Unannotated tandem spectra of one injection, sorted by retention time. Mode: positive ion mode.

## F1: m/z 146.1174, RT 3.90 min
69.991	8
72.056	6
74.017	12
85.981	73
99.997	46
103.889	34
110.103	9
113.994	11
118.075	10
124.895	12
128.012	100
129.024	77
134.024	8
136.928	9

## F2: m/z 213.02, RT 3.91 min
80.974	6
88.010	15
109.021	5
118.956	6
131.090	7
134.998	5
165.804	5
166.862	100
170.139	31
171.873	17
177.116	8
193.978	5
195.081	36
196.246	9

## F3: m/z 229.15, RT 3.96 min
82.941	3
85.992	6
104.976	4
110.975	7
115.965	52
128.934	23
146.937	24
154.955	8
183.014	15
187.015	13
187.887	10
193.148	10
201.063	3
211.041	100

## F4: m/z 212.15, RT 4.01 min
170.014	14
170.830	6
193.941	11
194.993	100

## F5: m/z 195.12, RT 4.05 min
88.872	93
106.946	12
132.962	100
150.907	22
153.847	21
177.036	49

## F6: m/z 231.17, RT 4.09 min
71.898	26
85.879	100
118.013	6
132.089	13
185.130	54
203.040	3
212.955	29
214.169	3

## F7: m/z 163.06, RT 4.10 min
72.945	22
88.936	13
104.850	8
106.979	61
109.026	3
116.966	100
119.928	5
121.944	80
126.959	4
135.114	19
138.902	23
140.020	9
142.030	3
144.853	7

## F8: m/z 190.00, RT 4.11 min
76.990	4
96.998	4
99.055	3
107.113	2
144.031	12
144.810	12
146.013	14
147.946	4
148.889	100
155.032	19
166.962	2
172.010	56
176.225	9
181.085	7

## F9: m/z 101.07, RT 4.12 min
58.045	2
58.918	83
72.047	9
72.948	4
73.886	19
82.877	100
84.019	51

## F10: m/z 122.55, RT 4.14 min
81.901	66
87.978	78
88.873	31
92.907	25
93.911	53
95.039	98
102.026	17
103.926	99
105.035	100
107.083	9

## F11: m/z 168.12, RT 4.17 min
108.975	4
110.984	7
112.145	17
113.003	2
126.948	48
134.937	4
137.990	4
139.907	5
141.057	4
149.869	100
151.011	66
159.008	7

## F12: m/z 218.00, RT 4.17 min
73.056	6
73.898	8
83.967	11
87.988	12
129.937	20
138.036	7
154.960	14
171.945	12
173.078	14
176.081	10
176.976	100
199.064	8
200.084	14
201.033	79

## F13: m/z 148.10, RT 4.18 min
88.885	3
97.868	3
99.891	3
104.925	2
112.115	6
119.957	15
126.932	6
130.038	100
130.911	27
133.127	3
138.975	8

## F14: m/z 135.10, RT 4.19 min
58.954	11
72.969	15
88.888	42
91.017	13
100.924	5
105.089	3
106.995	85
116.954	100
118.998	2

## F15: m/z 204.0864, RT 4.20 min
121.995	12
126.984	15
145.057	11
148.053	16
157.932	16
159.810	22
161.071	16
162.028	26
163.011	67
167.990	24
176.052	13
179.943	15
186.014	51
187.001	100

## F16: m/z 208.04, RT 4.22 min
124.023	5
125.002	7
137.027	10
149.064	25
152.038	9
161.939	7
165.908	8
166.982	100
180.178	4
181.042	9
183.065	3
184.969	53
190.002	76
191.115	27

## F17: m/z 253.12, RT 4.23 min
166.036	100
170.991	4
193.221	2
194.842	3
197.040	17
207.036	53
212.035	3
235.080	92
235.942	4

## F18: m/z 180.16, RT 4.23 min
89.977	23
105.973	20
120.022	37
122.990	23
134.132	34
137.103	27
137.984	30
138.900	89
151.167	18
152.125	32
156.960	60
162.041	90
163.076	100
165.129	30

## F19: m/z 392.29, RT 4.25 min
148.917	100
149.920	46
167.026	20
167.924	13
260.743	5
278.934	21
279.886	36
345.896	4
350.969	5
374.239	9

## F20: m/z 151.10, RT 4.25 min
62.888	2
88.883	100
106.959	15
109.890	10
130.122	6
132.978	63
133.926	4

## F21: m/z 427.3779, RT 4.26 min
129.019	35
187.061	4
251.178	15
269.051	100
287.007	37
296.798	4
302.043	6
315.102	9
381.180	5
381.880	5
385.756	8
390.727	17
408.973	12
410.114	13

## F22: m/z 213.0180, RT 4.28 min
82.930	5
87.932	18
119.049	5
129.151	8
155.048	5
163.162	5
166.818	100
170.023	26
171.108	12
171.798	17
177.126	10
185.240	5
195.082	38
196.075	17

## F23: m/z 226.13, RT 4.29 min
170.073	4
180.074	2
184.824	12
198.110	2
208.006	11
208.971	100

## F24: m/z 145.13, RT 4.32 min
68.916	3
70.995	6
72.100	4
81.104	5
84.999	33
88.947	4
99.896	78
100.910	5
101.863	5
103.988	27
115.133	3
123.989	26
126.925	100
128.076	8

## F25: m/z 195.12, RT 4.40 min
88.877	97
106.895	10
132.971	100
137.912	3
149.023	2
150.984	24
153.834	12
176.983	48

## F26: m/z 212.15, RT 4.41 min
134.064	3
139.936	5
149.027	6
152.040	10
159.133	4
166.107	4
170.017	79
170.815	41
173.957	5
175.227	3
180.233	4
184.027	4
194.114	65
195.015	100

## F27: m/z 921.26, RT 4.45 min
344.042	16
506.433	85
587.105	66
587.725	51
668.516	100
669.240	28
677.101	34
749.189	82
749.697	53
758.475	23
830.251	33
830.818	39
839.049	21
911.663	39

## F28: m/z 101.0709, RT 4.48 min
55.046	12
55.944	4
58.918	85
72.909	34
73.971	29
82.883	100
84.014	18

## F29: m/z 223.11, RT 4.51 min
166.021	35
176.930	100
205.000	19

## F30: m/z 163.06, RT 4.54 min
72.931	4
90.892	14
99.034	2
107.000	12
116.853	83
120.872	100
121.841	11
126.971	2
134.860	8
136.044	3
138.874	12
139.885	2
144.991	15

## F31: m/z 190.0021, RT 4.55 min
99.897	5
111.033	12
114.069	7
144.993	17
147.922	14
148.950	100
155.012	19
160.035	5
162.029	6
162.970	9
166.892	9
168.934	15
171.982	27
172.997	47

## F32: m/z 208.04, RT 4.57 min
111.134	5
124.070	4
150.101	17
152.072	3
162.010	12
163.140	6
163.976	4
165.046	9
166.946	100
172.040	4
180.143	6
185.068	5
190.094	50
198.982	6

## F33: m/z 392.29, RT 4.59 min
148.983	100
149.971	44
167.016	16
167.857	13
260.328	2
261.019	10
261.830	8
278.925	9
279.991	28
294.819	2
347.124	3
357.090	2
374.306	3
374.913	4

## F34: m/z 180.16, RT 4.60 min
71.085	15
87.976	20
89.930	55
98.112	13
110.074	18
120.149	15
133.976	17
136.040	9
138.116	42
138.994	81
152.189	8
156.861	17
162.090	100
168.118	63

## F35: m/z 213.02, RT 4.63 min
80.895	8
87.931	12
93.981	12
118.883	8
152.087	8
166.811	100
170.109	68
171.081	10
171.940	23
177.116	10
185.053	10
194.123	19
195.056	92
196.031	28

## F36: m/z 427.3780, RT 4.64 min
141.074	8
147.011	8
231.009	5
251.116	16
260.962	5
269.022	100
287.017	92
297.206	3
300.050	5
301.278	3
386.372	3
391.066	4
397.225	4
408.918	4

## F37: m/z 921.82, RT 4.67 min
506.213	20
587.070	23
587.573	39
588.210	34
668.978	100
678.209	18
749.745	47
750.416	46
758.649	31
830.675	44
831.367	62
839.992	24
911.706	14
912.259	45

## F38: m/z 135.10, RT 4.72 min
58.937	16
73.007	10
76.972	5
78.966	4
88.988	18
90.998	6
100.930	6
101.951	2
106.974	70
116.939	100

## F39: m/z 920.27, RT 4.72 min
343.996	11
425.212	20
506.188	49
515.074	10
543.207	7
587.102	92
596.170	7
668.163	100
677.158	19
749.168	94
758.154	15
830.196	73
839.229	28
911.110	25

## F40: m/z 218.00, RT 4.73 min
111.059	10
127.149	8
137.098	5
140.853	10
154.984	33
158.155	10
171.964	17
173.956	22
176.839	100
190.037	7
191.131	13
199.172	37
200.047	35
201.088	53

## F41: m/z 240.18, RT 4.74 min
113.117	3
147.029	6
163.139	6
190.161	7
194.200	17
194.992	100
195.980	13
196.946	5
198.058	7
199.016	11
205.028	5
217.042	6
222.044	16
223.039	23

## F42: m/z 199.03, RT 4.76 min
80.924	47
82.933	75
92.858	27
94.915	39
96.932	93
99.878	31
107.028	50
110.962	40
114.093	25
120.933	42
128.001	21
157.910	100
163.008	20
181.106	33

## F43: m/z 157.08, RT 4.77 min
75.038	2
97.038	15
110.886	20
113.037	16
114.000	11
115.071	3
120.862	7
129.058	9
137.040	2
138.987	100
140.068	7

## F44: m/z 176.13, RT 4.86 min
59.061	3
88.946	3
115.998	5
118.117	8
120.034	3
129.947	83
131.012	7
132.845	9
140.906	6
146.069	13
148.054	12
157.928	100
159.099	87
166.869	8

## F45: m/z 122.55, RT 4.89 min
78.918	10
88.008	23
94.941	24
96.046	9
101.921	55
103.944	92
104.849	100
105.978	14
107.048	9
111.910	23

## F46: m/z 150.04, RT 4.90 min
87.899	10
98.990	2
103.069	2
105.866	46
108.995	4
109.927	4
114.024	6
122.973	3
128.863	13
131.895	100
133.018	37
140.904	7

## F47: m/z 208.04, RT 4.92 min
113.917	15
135.998	4
149.148	30
162.978	28
164.917	4
165.881	18
167.001	100
172.862	6
180.063	8
184.884	48
189.205	6
189.917	65
191.247	18
195.844	10

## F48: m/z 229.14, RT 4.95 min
85.956	7
101.056	4
115.886	100
129.057	29
146.891	52
150.987	5
182.969	6
184.119	4
187.866	8
192.787	3
201.069	3
202.109	4
210.980	95
211.987	4

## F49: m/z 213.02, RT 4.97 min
87.993	11
94.086	6
139.104	9
156.055	6
162.988	8
166.839	100
170.069	30
171.187	14
171.853	28
174.916	7
177.033	19
192.087	5
194.219	7
194.940	54

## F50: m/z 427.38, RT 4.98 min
128.958	38
141.142	5
146.842	7
149.063	7
251.165	9
269.077	100
287.039	53
314.740	5
322.321	5
364.008	5
386.118	12
390.945	6
409.065	14
418.867	12

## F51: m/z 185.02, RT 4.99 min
69.941	5
89.018	3
106.931	5
122.909	7
138.983	5
140.017	3
140.922	35
142.854	5
143.831	100
164.190	9
167.133	79
168.128	22
173.086	3
175.835	4

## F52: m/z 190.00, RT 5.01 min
90.119	2
130.924	4
132.100	8
144.003	27
144.968	13
147.998	4
148.959	100
150.133	9
160.023	15
166.916	5
171.941	45
173.066	62
177.838	6
180.973	13

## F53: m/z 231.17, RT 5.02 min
71.988	100
117.962	2
126.848	4
131.992	18
171.116	3
171.880	2
185.130	25
187.043	5
189.990	3
212.995	19
214.058	5

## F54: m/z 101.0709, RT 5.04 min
58.965	65
72.908	7
73.997	26
82.868	100
83.866	40

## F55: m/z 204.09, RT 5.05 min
86.113	3
115.889	3
125.966	11
139.978	4
144.920	4
157.992	20
158.953	3
160.938	6
161.972	41
162.914	5
168.016	15
176.042	9
185.999	100
186.978	59

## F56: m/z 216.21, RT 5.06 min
102.028	9
110.010	11
160.184	29
169.788	34
171.086	28
171.888	10
173.819	8
174.792	100
180.042	15
181.130	9
189.063	10
198.022	51
199.161	37
206.999	13

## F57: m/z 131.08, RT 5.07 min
57.986	2
74.029	7
84.875	77
86.027	9
86.920	16
89.860	84
100.928	20
109.873	7
112.957	42
113.940	100
118.992	6

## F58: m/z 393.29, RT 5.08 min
148.993	78
150.031	100
150.941	33
166.997	20
168.047	33
260.730	13
261.711	19
262.229	9
281.050	23
288.093	11
340.186	10
348.152	11
350.126	9
352.091	9

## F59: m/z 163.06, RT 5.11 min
72.959	3
88.077	2
90.973	21
106.954	14
116.849	53
119.991	8
120.877	100
121.969	18
134.927	7
136.021	3
138.893	8
139.840	5
144.956	22

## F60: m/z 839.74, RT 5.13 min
363.218	16
416.174	13
425.107	21
434.137	14
506.245	18
515.819	18
587.396	11
677.320	23
749.471	100
750.104	12
758.327	36
758.987	31
830.181	99
830.716	17

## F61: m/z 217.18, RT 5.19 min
83.103	14
128.900	8
143.153	9
155.016	100
170.054	10
170.904	40
173.156	44
174.157	21
174.821	10
175.888	57
184.975	9
189.185	11
195.941	18
198.950	98

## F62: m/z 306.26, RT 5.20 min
145.069	11
201.012	2
237.238	2
242.900	2
253.049	7
260.051	3
261.911	2
263.914	4
264.996	8
270.257	2
271.222	4
288.957	100
296.890	3

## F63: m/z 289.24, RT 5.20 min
89.898	18
170.968	15
181.192	26
194.889	29
197.087	15
234.953	25
242.976	100
245.033	26
247.856	65
253.016	13
259.322	15
260.903	10
265.919	19
270.775	33

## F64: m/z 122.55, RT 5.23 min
75.957	6
78.941	9
81.039	46
87.937	57
89.917	3
93.980	17
95.043	55
101.980	100
105.043	7

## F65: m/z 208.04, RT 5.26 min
88.035	5
129.992	8
130.848	10
134.048	5
146.112	5
149.919	8
162.024	9
164.871	5
166.070	41
166.881	100
180.149	7
184.971	50
190.075	63
191.038	28

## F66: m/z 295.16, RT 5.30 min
85.981	27
181.973	100
201.085	9
205.963	3
211.071	3
216.873	6
249.031	13
253.031	3
253.772	4
277.004	93
286.288	5

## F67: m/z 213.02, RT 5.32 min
92.977	4
98.986	5
113.916	4
118.978	8
139.069	5
153.192	6
163.095	9
166.817	100
170.042	28
172.017	27
177.167	10
185.010	4
195.048	75
196.190	9

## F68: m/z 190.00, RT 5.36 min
83.055	6
143.873	5
144.985	16
146.100	7
147.148	10
148.814	100
159.949	19
162.062	22
167.052	7
168.887	23
171.990	27
172.985	38
175.079	8
181.103	25

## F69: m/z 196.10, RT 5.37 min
89.979	10
94.939	8
106.971	11
132.943	37
134.088	32
149.932	73
151.049	14
152.111	10
153.197	9
154.884	36
160.930	79
167.865	42
178.053	100
179.076	84

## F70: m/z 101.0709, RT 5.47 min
56.055	6
58.079	7
70.926	3
72.968	18
82.882	100
85.983	8

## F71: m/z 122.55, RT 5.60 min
81.945	7
94.867	23
102.092	11
103.925	36
105.037	100
106.991	5
111.925	17
113.025	3

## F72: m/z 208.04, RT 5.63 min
112.911	7
148.922	32
162.145	16
163.067	8
164.075	14
164.871	14
166.096	12
166.831	100
168.958	6
179.075	12
184.926	43
190.102	49
191.044	25
193.230	5

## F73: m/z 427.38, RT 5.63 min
128.874	27
147.065	2
148.959	4
250.951	9
268.216	2
269.126	100
287.122	33
292.987	2
345.071	3
348.033	2
355.237	2
386.060	3
400.327	3
409.898	4

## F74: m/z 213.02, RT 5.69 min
80.946	4
87.902	7
122.977	7
131.055	4
153.118	5
162.951	9
166.790	100
168.989	6
169.977	26
171.105	5
171.802	23
177.072	8
194.999	41
196.060	8

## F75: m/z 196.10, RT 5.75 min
95.092	14
109.045	13
134.022	9
135.092	12
149.912	19
151.028	13
153.956	16
154.810	100
160.998	80
167.940	10
172.946	9
174.968	11
178.143	31
179.048	38

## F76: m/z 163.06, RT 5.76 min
72.880	6
87.884	3
88.998	5
90.963	21
106.920	8
117.003	25
120.867	100
121.946	18
134.952	6
135.844	5
138.966	9
139.816	9
144.886	14
145.949	3

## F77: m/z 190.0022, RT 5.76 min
115.025	14
143.148	4
143.837	31
145.097	10
147.085	13
148.812	26
154.907	33
159.819	11
162.030	30
166.945	5
168.937	6
171.982	74
172.968	100
175.134	5

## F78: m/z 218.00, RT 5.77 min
127.951	15
154.995	76
165.056	11
172.031	12
174.131	35
175.092	10
176.126	12
176.843	43
182.926	13
185.202	11
190.071	8
198.947	29
200.177	65
201.072	100

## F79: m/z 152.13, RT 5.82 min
88.918	2
89.894	6
96.000	2
106.917	3
107.918	3
108.951	3
109.969	3
110.999	3
123.962	6
125.055	3
133.961	15
134.945	100

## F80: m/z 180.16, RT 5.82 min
89.867	40
98.028	16
101.995	28
108.111	17
110.909	21
120.884	100
133.870	33
138.990	42
151.943	94
157.035	21
162.089	72
163.054	38
171.030	27

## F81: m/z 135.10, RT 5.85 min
72.881	52
88.910	100
116.913	55

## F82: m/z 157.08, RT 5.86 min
58.043	5
74.988	3
96.969	58
101.139	3
110.920	12
111.975	8
113.089	18
113.974	19
115.859	78
124.950	6
130.040	5
138.898	100
140.040	15
147.993	25

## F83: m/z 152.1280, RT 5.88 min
93.095	2
96.967	4
108.886	3
111.114	6
112.024	13
124.925	32
126.037	8
131.862	9
134.856	24
135.979	100
143.913	6

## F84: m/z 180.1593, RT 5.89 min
107.003	4
110.879	4
120.851	23
122.113	4
125.154	4
135.016	15
136.926	14
138.066	20
138.830	5
140.961	7
153.048	21
154.102	11
163.075	100
164.023	11

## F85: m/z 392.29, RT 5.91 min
148.973	100
149.980	30
166.969	20
167.994	6
245.151	3
261.744	4
278.979	14
280.069	22
294.135	2
353.875	3
374.290	2
375.045	3
382.812	3
384.208	3

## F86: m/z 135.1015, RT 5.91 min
72.906	25
88.863	46
89.897	100
117.963	90

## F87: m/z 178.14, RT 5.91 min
87.911	100
115.912	71
118.873	4
131.977	25
133.100	4
135.094	4
136.944	6
141.895	9
149.919	10
151.008	9
157.962	35
160.070	22
160.838	9
169.144	3

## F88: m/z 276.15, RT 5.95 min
114.072	19
138.121	9
189.164	10
202.786	12
204.090	35
229.903	15
234.803	100
239.937	12
240.795	22
252.939	47
253.993	22
257.796	32
259.091	32
267.720	50

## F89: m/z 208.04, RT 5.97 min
110.033	8
111.028	5
136.120	10
145.967	4
148.990	40
150.083	8
151.951	6
163.122	7
166.970	100
169.951	5
182.781	6
184.852	15
191.070	25
192.789	5

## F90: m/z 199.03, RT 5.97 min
68.915	39
80.928	47
82.939	90
92.903	37
94.938	43
96.944	83
100.047	36
106.922	43
111.008	48
121.089	42
128.150	25
157.877	100
163.097	26
181.034	38

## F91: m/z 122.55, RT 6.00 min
80.060	28
81.056	37
88.115	11
94.918	90
101.959	73
104.066	74
104.991	100
105.965	50
112.946	13

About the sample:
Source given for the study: sea water
MS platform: TSQ Vantage (Thermo Scientific)
Sample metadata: setting: coastal bay, surface water; material: surface seawater; method: reverse phase LC, TSQ Vantage SRM, ESI
Dataset: MetaboLights MTBLS293 - GNPS Metabolites from surface seawater collected in Narragansett Bay
Tags: sea water
Accession: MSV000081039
